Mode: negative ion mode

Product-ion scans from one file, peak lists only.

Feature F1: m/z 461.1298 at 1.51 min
> 50 % | 411.0029 221.2604 427.3689 50.9092

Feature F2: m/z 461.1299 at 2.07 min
> 50 % | 73.0279 304.2549 141.0482 119.8911 358.0831

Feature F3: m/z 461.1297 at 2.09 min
> 50 % | 269.3078 212.8298 397.7463 99.0377 65.9950

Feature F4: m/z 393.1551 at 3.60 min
> 50 % | 51.7487 120.6032 76.2673 162.2011 56.5685 54.3137 55.3147 53.0438

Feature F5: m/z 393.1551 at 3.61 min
> 50 % | 221.2619 132.1339 121.9413 118.0906

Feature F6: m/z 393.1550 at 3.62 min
> 50 % | 221.2710 339.0233 347.6093 59.1278 59.3970 70.3801 64.3120 51.2489

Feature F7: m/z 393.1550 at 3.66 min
> 50 % | 219.0579
20–50 % | 321.0428 206.2462 217.9180 139.0858 81.8696 174.2271

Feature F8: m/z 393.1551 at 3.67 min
> 50 % | 221.2697 271.8770 210.0857 50.9681

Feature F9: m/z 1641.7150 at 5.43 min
> 50 % | 469.3313
20–50 % | 565.3528 583.3636 113.0231
5–20 % | 551.3388 759.3928 423.3281 451.3214 745.4167 420.4225
≤ 5 % | 1629.6279 187.0652 1348.4534 405.6743 115.0388 162.8396

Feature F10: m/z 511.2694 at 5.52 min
> 50 % | 301.1794 433.8552 79.0535 352.0711 68.9908 127.8763 391.9742 388.8998

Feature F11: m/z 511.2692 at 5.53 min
> 50 % | 335.9140 55.3952 376.5179 85.0918 113.6923 127.4858 89.1761 55.3919 70.1675 67.2732

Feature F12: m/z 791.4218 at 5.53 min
> 50 % | 59.0125
20–50 % | 101.0231 71.0125 85.0281 131.0337 423.3264
5–20 % | 73.0283 329.2472 57.0334 83.0126 89.0229
≤ 5 % | 113.0229 103.0386 72.9920
